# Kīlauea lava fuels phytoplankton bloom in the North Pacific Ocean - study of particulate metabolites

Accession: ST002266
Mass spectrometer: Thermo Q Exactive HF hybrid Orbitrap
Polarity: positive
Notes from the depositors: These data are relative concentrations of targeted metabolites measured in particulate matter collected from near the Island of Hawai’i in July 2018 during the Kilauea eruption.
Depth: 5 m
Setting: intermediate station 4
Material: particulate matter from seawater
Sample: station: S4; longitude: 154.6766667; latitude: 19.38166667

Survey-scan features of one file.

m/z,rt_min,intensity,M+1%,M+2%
132.0352,5.86,3.8e4,-,-
246.1699,5.87,3.9e4,-,-
101.0601,5.88,7.9e4,-,-
207.1430,5.88,7.5e4,-,-
364.2329,5.88,6.3e4,-,-
119.0853,5.88,3.8e4,-,-
341.1570,5.88,4.9e4,-,-
148.1058,5.88,3.7e4,-,-
213.1485,5.89,4.6e4,-,-
188.5634,5.90,2.1e5,-,-
94.5459,5.90,1.4e5,-,-
342.1699,5.91,4.3e4,-,-
111.0205,5.93,5.5e5,-,-
120.0238,5.93,1.7e5,-,-
297.1883,5.93,1.6e5,19,-
243.1228,5.93,4.6e4,-,-
149.0233,5.95,2.4e5,-,-
533.0690,5.95,1.4e5,24,41
99.0141,5.95,3.9e4,-,-
531.0720,5.96,1.0e5,-,-
183.9885,5.96,6.1e4,-,-
428.1756,5.96,4.5e4,-,-
111.5222,5.97,5.9e4,-,-
95.0496,5.98,4.6e5,-,-
453.3437,5.98,2.5e5,27,-
102.0917,5.98,8.3e4,-,-
475.3257,5.98,7.7e4,-,-
141.9835,5.98,5.5e4,-,-
227.1753,5.98,4.8e4,-,-
191.0703,5.98,3.9e4,-,-
111.5380,5.99,5.5e4,-,-
262.1649,5.99,4.5e4,-,-
181.1223,5.99,4.1e4,-,-
94.5462,6.00,1.2e5,-,-
426.2963,6.00,5.4e4,-,-
227.1277,6.00,3.7e4,-,-
220.1331,6.01,5.9e4,-,-
141.9834,6.02,5.3e4,-,-
94.5465,6.02,1.2e5,-,-
430.1913,6.02,8.5e4,-,-
412.3171,6.03,1.0e5,-,-
111.5221,6.03,6.2e4,-,-
197.0200,6.03,3.9e4,-,-
358.1648,6.04,9.3e4,22,-
95.0496,6.05,4.2e5,-,-
259.1540,6.05,1.1e5,-,-
265.1234,6.05,1.0e5,-,-
277.1646,6.05,4.1e4,-,-
264.1169,6.06,7.6e5,12,-
218.1113,6.06,2.3e5,15,-
309.1747,6.06,1.2e5,-,-
207.1241,6.06,9.9e4,-,-
222.6276,6.06,5.5e4,-,-
299.1465,6.06,5.3e4,-,-
286.0988,6.06,5.3e4,-,-
141.9834,6.06,5.2e4,-,-
180.0956,6.06,5.0e4,-,-
294.1911,6.06,3.6e4,-,-
263.1106,6.07,3.6e4,-,-
120.0238,6.07,1.6e5,-,-
440.2408,6.07,5.3e4,-,-
102.0425,6.08,3.9e4,-,-
95.0496,6.09,4.3e5,-,-
412.2542,6.09,4.4e4,-,-
102.0917,6.09,7.9e4,-,-
111.0206,6.10,5.7e5,-,-
94.5460,6.10,1.2e5,-,-
190.9826,6.10,3.4e4,-,-
149.0233,6.11,2.2e5,-,-
111.0205,6.12,5.5e5,-,-
141.9834,6.13,5.2e4,-,-
156.9906,6.13,2.6e5,-,-
149.0233,6.13,2.4e5,-,-
188.5633,6.13,1.9e5,-,-
267.9175,6.13,4.6e4,-,-
102.0258,6.14,4.8e4,-,-
95.0496,6.15,4.1e5,-,-
156.9906,6.15,2.4e5,-,-
141.9833,6.15,5.1e4,-,-
207.1380,6.15,4.4e4,-,-
201.1461,6.16,6.1e4,-,-
188.5633,6.17,1.6e5,-,-
197.0201,6.17,4.2e4,-,-
141.9835,6.18,6.0e4,-,-
156.9906,6.18,2.6e5,-,-
349.2648,6.18,4.8e4,39,-
111.0205,6.19,5.6e5,-,-
120.0238,6.20,1.5e5,-,-
144.1383,6.20,7.2e4,-,-
188.5634,6.21,2.1e5,-,-
553.2501,6.21,3.6e4,-,-
141.9834,6.22,5.1e4,-,-
236.1645,6.23,3.0e5,15,-
304.6903,6.23,3.8e4,-,-
214.9861,6.23,3.7e4,-,-
296.9707,6.23,8.8e4,-,-
94.5461,6.24,1.4e5,-,-
95.0496,6.24,4.1e5,-,-
117.0281,6.25,4.7e4,-,-
111.0205,6.25,5.4e5,-,-
156.9906,6.25,2.4e5,-,-
94.5463,6.25,1.3e5,-,-
111.5221,6.25,6.6e4,-,-
467.2827,6.25,4.9e4,-,-
299.7122,6.26,5.3e4,-,-
349.2647,6.26,4.9e4,-,-
141.9835,6.26,4.3e4,-,-
598.4173,6.26,3.4e4,-,-
426.2962,6.27,1.2e5,-,-
102.0424,6.27,4.9e4,-,-
111.5221,6.28,5.3e4,-,-
456.2803,6.28,3.9e4,-,-
95.0496,6.29,4.2e5,-,-
141.9834,6.29,4.4e4,-,-
218.1571,6.29,2.9e5,-,-
188.5633,6.30,1.9e5,-,-
168.9606,6.30,6.6e4,-,-
162.0675,6.31,6.7e4,-,-
95.0496,6.31,3.6e5,-,-
156.9906,6.31,2.3e5,-,-
203.1277,6.31,1.2e5,-,-
185.1172,6.31,5.9e4,-,-
121.1014,6.31,5.2e4,-,-
94.5462,6.32,1.3e5,-,-
323.1278,6.32,1.0e5,-,-
139.1117,6.32,9.0e4,-,-
360.1906,6.32,7.2e4,-,-
282.1012,6.32,5.0e4,-,-
235.0754,6.32,4.1e4,-,-
178.0993,6.32,1.4e5,-,-
182.5809,6.32,8.5e4,-,-
361.1968,6.32,7.6e4,-,-
141.9835,6.32,5.2e4,-,-
359.1841,6.32,4.0e4,-,-
111.0205,6.34,5.7e5,-,-
180.0963,6.34,5.4e4,-,-
342.8123,6.34,3.6e4,-,-
459.2339,6.34,1.1e5,24,-
95.0496,6.35,3.6e5,-,-
343.1727,6.35,1.2e5,-,-
338.2173,6.35,8.8e4,-,-
222.6269,6.35,5.7e4,-,-
321.1908,6.35,5.6e4,-,-
303.1802,6.35,5.5e4,-,-
366.2487,6.35,4.0e4,-,-
238.1413,6.37,4.2e4,-,-
198.1489,6.37,4.2e5,15,-
216.1594,6.37,2.6e5,14,-
94.5461,6.37,1.5e5,-,-
170.1539,6.37,7.8e4,-,-
261.2173,6.37,4.9e4,-,-
152.1433,6.37,4.4e4,-,-
197.0200,6.37,3.6e4,-,-
135.1169,6.37,3.5e4,-,-
155.9935,6.38,2.2e5,-,-
296.1411,6.38,8.6e4,-,-
125.0454,6.38,4.3e4,-,-
95.0496,6.39,3.8e5,-,-
156.9906,6.40,2.6e5,-,-
101.9847,6.40,1.0e5,-,-
141.9834,6.40,5.1e4,-,-
102.0917,6.40,7.9e4,-,-
240.1389,6.40,5.7e4,-,-
219.1604,6.41,4.1e4,-,-
95.0496,6.42,5.0e5,-,-
111.0205,6.43,5.7e5,-,-
209.0767,6.43,7.9e4,-,-
141.9835,6.43,4.6e4,-,-
102.0423,6.44,6.1e4,-,-
496.1806,6.44,3.8e4,-,-
102.0553,6.44,3.7e4,-,-
156.9907,6.45,2.5e5,-,-
500.3067,6.45,4.6e4,-,-
111.0205,6.46,5.4e5,-,-
102.0917,6.46,8.3e4,-,-
438.2964,6.47,1.2e5,-,-
623.0077,6.47,7.0e4,-,-
625.0042,6.47,6.8e4,-,-
169.0088,6.47,6.8e4,-,-
141.9835,6.47,4.4e4,-,-
172.9961,6.47,4.3e4,-,-
141.9834,6.48,6.0e4,-,-
149.0961,6.48,4.2e4,-,-
177.0910,6.48,4.0e4,-,-
209.0767,6.49,8.0e4,-,-
188.5634,6.50,2.5e5,12,-
202.1434,6.50,5.5e4,-,-
405.8069,6.50,3.7e4,-,-
263.0815,6.51,3.8e4,-,-
440.3122,6.51,4.1e5,24,-
94.5460,6.51,1.6e5,-,-
201.1305,6.51,1.1e5,-,-
153.1274,6.51,8.2e4,-,-
102.0263,6.51,4.1e4,-,-
111.5222,6.52,5.5e4,-,-
171.1380,6.52,4.9e4,-,-
111.0206,6.53,5.3e5,-,-
138.9954,6.53,1.3e5,-,-
436.2907,6.53,3.9e4,-,-
111.0208,6.54,5.2e5,-,-
